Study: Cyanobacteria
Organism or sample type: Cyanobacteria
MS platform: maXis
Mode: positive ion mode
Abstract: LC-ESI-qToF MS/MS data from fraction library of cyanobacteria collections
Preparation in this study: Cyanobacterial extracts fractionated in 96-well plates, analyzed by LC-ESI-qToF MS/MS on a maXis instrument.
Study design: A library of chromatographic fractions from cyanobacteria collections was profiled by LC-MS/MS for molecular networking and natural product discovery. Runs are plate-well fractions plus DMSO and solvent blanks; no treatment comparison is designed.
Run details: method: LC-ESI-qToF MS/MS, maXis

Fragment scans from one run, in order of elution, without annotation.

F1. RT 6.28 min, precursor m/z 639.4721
mz = [133.981,183.102,186.085,199.093,226.956,247.212,259.110,270.983,320.901,372.282,391.846,438.191,477.328,502.869,523.903,524.974,529.429,541.813,553.294,555.189,573.408,574.958,578.164,619.315,632.237,636.459]
intensity = [38,48,39,32,100,30,39,40,35,43,34,30,30,45,49,38,44,31,66,30,38,32,44,38,23,54]

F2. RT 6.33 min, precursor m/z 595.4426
mz = [107.967,135.008,158.958,199.102,217.074,226.961,233.019,233.095,243.121,295.983,331.171,347.163,357.883,368.402,432.341,470.276,534.225,537.182,554.257,575.406,592.265,592.427,593.359]
intensity = [62,61,66,56,55,100,61,78,69,58,61,58,56,78,91,66,77,58,64,72,58,52,50]

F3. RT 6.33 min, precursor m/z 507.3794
mz = [140.093,142.055,164.916,171.062,183.100,184.035,199.085,200.099,233.068,262.111,275.153,288.915,301.145,306.131,355.234,367.917,371.158,394.000,401.007,408.208,421.229,435.230,439.191,504.343]
intensity = [63,86,54,56,73,59,55,76,51,59,62,62,56,55,56,59,61,58,62,51,100,54,56,49]

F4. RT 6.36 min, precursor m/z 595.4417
mz = [103.037,155.068,158.963,200.102,212.141,219.125,220.928,226.946,230.109,265.959,279.192,303.140,331.177,342.234,388.877,419.172,419.209,432.245,432.974,450.806,458.900,469.236,502.771,525.286,529.387]
intensity = [51,46,100,45,44,42,44,29,45,44,40,62,45,60,39,44,42,39,46,43,42,78,39,29,54]

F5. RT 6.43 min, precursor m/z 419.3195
mz = [142.063,150.981,167.047,217.112,240.000,249.181,282.771,333.167,334.904,363.138,416.377,417.150,417.215]
intensity = [96,84,84,100,71,78,80,82,73,94,65,71,75]

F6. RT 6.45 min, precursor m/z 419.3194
mz = [155.046,163.173,171.057,248.048,280.897,284.957,293.143,337.184,339.222,350.894,355.256,360.876,365.205,397.107,416.273,416.748]
intensity = [100,90,66,95,83,59,88,75,64,46,64,58,92,88,80,69]

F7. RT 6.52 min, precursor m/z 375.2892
mz = [101.013,211.163,239.131,267.063,288.922,295.870,316.156,335.214,355.279,357.890,359.870,369.978,373.115]
intensity = [94,98,100,80,96,73,82,84,69,73,86,73,61]

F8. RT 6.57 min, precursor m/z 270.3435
mz = [95.901,100.931,198.989,206.160,214.009,222.879,223.170,225.041,268.232]
intensity = [81,82,100,67,86,63,72,89,70]

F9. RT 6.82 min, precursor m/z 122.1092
mz = [104.009,105.878,106.065,107.072,108.077]
intensity = [44,59,100,90,51]

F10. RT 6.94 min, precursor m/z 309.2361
mz = [107.053,115.075,165.018,174.105,203.125,221.099,267.199,268.198,287.161,300.280]
intensity = [90,69,79,100,66,73,65,82,98,92]

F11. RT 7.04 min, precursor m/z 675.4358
mz = [126.854,215.110,226.952,299.915,325.145,349.177,350.180,350.235,351.185,351.406,360.983,367.927,382.899,401.946,406.945,418.153,418.857,431.909,440.922,472.892,490.864,541.015,558.155,595.861,604.784,622.307,642.444,649.378]
intensity = [6,7,5,6,6,100,18,6,17,6,5,5,6,5,5,6,5,5,6,5,5,6,5,5,6,7,6,7]

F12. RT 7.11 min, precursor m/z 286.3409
mz = [111.118,114.091,123.117,129.047,157.064,158.188,159.141,167.180,187.967,199.166,217.102,220.934,227.198,230.882,247.947,255.159,257.009,268.298,270.286,271.006,271.065,282.968,283.189,283.819,284.331,284.806]
intensity = [21,14,17,16,19,15,16,16,14,20,16,33,15,14,16,17,22,16,20,17,18,17,17,14,100,15]

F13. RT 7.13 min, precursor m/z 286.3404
mz = [52.974,118.073,136.896,158.975,189.129,199.166,220.931,230.909,245.119,248.251,268.298,269.128,284.297,284.331]
intensity = [17,23,17,20,18,24,31,18,17,17,29,20,31,100]

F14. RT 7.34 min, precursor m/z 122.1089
mz = [95.067,103.958,107.072,108.074]
intensity = [18,13,100,15]

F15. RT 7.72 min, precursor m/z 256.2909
mz = [88.075,102.096,115.961,213.921,236.944,237.226,239.146]
intensity = [78,75,68,100,67,58,80]

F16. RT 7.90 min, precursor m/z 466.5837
mz = [133.088,199.102,247.956,264.925,319.832,327.173,354.816,365.150,405.381,423.145,443.169,463.307,463.774,464.306,464.784]
intensity = [55,29,39,42,46,54,35,38,37,48,36,43,100,33,38]

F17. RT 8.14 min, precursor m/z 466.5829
mz = [185.037,214.255,240.884,242.284,245.100,258.946,278.888,314.847,355.067,402.804,417.136,423.042,444.233,463.137,463.261,463.767,464.303,464.895]
intensity = [49,54,63,100,54,45,48,49,63,48,43,52,45,60,52,68,96,59]

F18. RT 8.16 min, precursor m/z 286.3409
mz = [111.114,117.138,215.057,220.932,224.784,246.011,267.280,270.056,283.065,284.124,284.288]
intensity = [51,54,52,86,43,52,58,51,62,55,100]

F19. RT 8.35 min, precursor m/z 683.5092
mz = [82.885,226.949,298.965,316.955,325.027,325.289,327.936,430.911,441.307,483.892,613.362,650.413,650.931,670.888]
intensity = [65,91,68,70,82,100,93,65,77,81,68,70,67,68]

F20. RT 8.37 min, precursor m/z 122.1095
mz = [103.955,106.065,107.075]
intensity = [27,14,100]

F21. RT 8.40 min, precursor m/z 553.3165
mz = [158.969,184.891,294.935,346.898,352.906,372.894,419.189,465.229,484.920,551.268,551.360]
intensity = [36,25,28,24,26,28,30,23,22,28,100]

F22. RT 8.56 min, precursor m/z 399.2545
mz = [132.987,137.057,188.103,244.076,246.891,265.957,272.146,283.272,297.188,307.862,327.208,332.953,341.059,362.693,396.343,397.203,397.331]
intensity = [82,100,81,79,65,89,86,84,67,67,75,74,65,88,67,89,60]

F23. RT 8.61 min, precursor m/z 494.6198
mz = [155.139,179.055,215.875,226.955,242.282,256.266,270.272,270.318,288.918,294.938,341.177,356.919,357.892,359.951,365.153,377.945,382.820,405.324,407.783,429.298,429.769,435.842,455.311,460.805,491.291,491.476,492.778]
intensity = [54,45,52,100,44,65,54,55,67,44,46,66,43,44,45,50,44,55,55,62,43,48,54,43,54,55,50]

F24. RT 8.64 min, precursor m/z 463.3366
mz = [194.933,288.917,322.256,325.059,331.285,393.220,396.994,425.304,461.301]
intensity = [74,67,74,70,76,100,83,76,69]

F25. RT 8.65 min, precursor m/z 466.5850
mz = [97.097,115.073,115.114,135.005,177.114,189.082,193.068,227.093,240.270,242.290,265.955,270.317,300.980,325.310,327.226,371.136,407.771,419.753,463.179,463.311,463.777,464.079,464.272,464.774]
intensity = [46,44,54,46,51,40,44,42,36,32,33,41,39,39,36,36,52,55,51,46,100,40,39,51]

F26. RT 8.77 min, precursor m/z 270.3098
mz = [184.898,185.098,213.160,219.084,227.164,227.188,237.133,266.167]
intensity = [100,94,100,81,74,94,79,85]

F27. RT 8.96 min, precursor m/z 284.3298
mz = [102.096,111.118,130.127,137.092,158.965,169.103,171.132,177.994,189.989,207.121,213.080,240.199,266.269,268.296,282.184]
intensity = [100,59,95,77,67,64,72,57,70,62,85,61,59,64,80]

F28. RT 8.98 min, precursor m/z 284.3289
mz = [116.106,121.102,135.114,209.188,223.940,240.267,247.245,262.093,268.310,282.312]
intensity = [63,53,55,53,77,71,100,52,79,51]

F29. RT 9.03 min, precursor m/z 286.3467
mz = [97.064,111.116,160.991,181.197,189.062,201.031,219.894,245.227,268.296,284.294]
intensity = [18,19,18,13,14,17,11,13,15,100]

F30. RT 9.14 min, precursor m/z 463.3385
mz = [129.988,135.111,168.988,226.954,242.289,272.943,281.061,294.906,330.899,356.119,382.300,391.384,426.225,430.911,447.461,460.268,461.277,461.798]
intensity = [72,52,64,56,75,67,53,56,100,64,53,48,56,60,52,56,55,91]

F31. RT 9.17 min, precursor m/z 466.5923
mz = [113.042,157.086,177.113,181.956,198.906,214.254,218.105,225.039,260.214,278.149,280.881,288.920,321.911,338.995,381.302,394.070,397.272,401.783,423.727,428.829,429.118,463.277,463.785,464.286,464.319]
intensity = [42,43,56,49,57,100,42,49,44,43,44,37,48,52,50,43,54,58,58,50,46,69,57,67,35]

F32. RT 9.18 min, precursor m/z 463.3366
mz = [117.991,169.105,179.103,195.019,233.065,242.281,271.164,349.949,373.215,385.243,398.900,452.281,460.802,461.205,461.285]
intensity = [74,93,51,52,54,57,59,75,62,46,64,75,71,100,70]

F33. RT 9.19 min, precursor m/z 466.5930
mz = [158.964,242.280,243.283,252.877,265.958,269.917,271.335,283.167,314.912,332.809,364.284,373.211,380.842,400.806,429.213,430.446,438.748,445.875,463.276,464.169,464.283,464.496,464.679]
intensity = [34,100,38,28,36,27,44,37,30,39,27,59,34,31,27,33,37,31,79,26,28,33,24]

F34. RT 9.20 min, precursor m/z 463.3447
mz = [226.952,242.281,251.155,258.080,288.800,327.941,348.852,360.175,373.215,389.220,394.208,447.465,461.246,461.299,461.336]
intensity = [51,61,45,51,47,52,65,51,47,69,49,48,45,100,55]

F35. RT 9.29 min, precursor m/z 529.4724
mz = [166.876,174.031,179.103,198.968,243.947,258.906,274.135,276.886,359.265,463.257,495.105,508.927,526.309,526.431,527.314]
intensity = [53,42,38,41,42,70,44,38,47,49,42,46,100,53,35]

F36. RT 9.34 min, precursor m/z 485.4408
mz = [181.194,191.016,275.115,281.001,287.142,312.297,319.136,363.150,402.306,417.158,417.885,429.454,430.435,449.792,454.277,455.253,477.283,482.278,482.530,483.242,483.274,483.380,483.524]
intensity = [45,38,37,33,51,34,54,36,36,38,34,48,35,32,47,36,39,25,99,35,100,40,89]

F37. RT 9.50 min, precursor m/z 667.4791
mz = [101.061,158.963,173.078,175.030,226.952,255.221,256.986,284.962,293.991,295.170,309.210,362.923,379.935,395.981,409.201,430.912,431.918,435.167,447.921,462.869,464.870,466.270,498.903,527.883,586.807,591.091,605.836,627.201,631.500,631.799,634.881,661.611,664.436,664.936,665.437,665.956]
intensity = [12,29,11,10,55,10,11,12,11,10,10,34,10,10,11,39,11,10,10,10,10,11,19,13,10,10,10,13,11,11,10,11,100,77,55,16]

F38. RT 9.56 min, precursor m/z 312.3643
mz = [178.191,181.160,204.876,235.207,269.010,310.312]
intensity = [78,98,100,84,71,82]

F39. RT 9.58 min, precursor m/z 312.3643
mz = [129.989,158.158,158.965,177.088,181.203,242.279,266.184,270.271,286.887,310.312]
intensity = [31,28,33,29,27,25,23,31,38,100]

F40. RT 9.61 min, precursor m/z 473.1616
mz = [116.052,116.075,129.987,168.940,172.115,173.114,174.110,200.981,226.949,240.986,257.101,265.969,268.022,269.954,286.045,301.812,309.662,337.137,356.924,409.335,433.198,441.768,456.826,459.297,465.253,470.301,470.841,471.001,471.106,471.208,471.252]
intensity = [21,7,9,5,24,6,13,6,7,6,8,6,7,7,6,5,7,5,5,6,6,6,5,8,6,7,8,6,100,5,11]
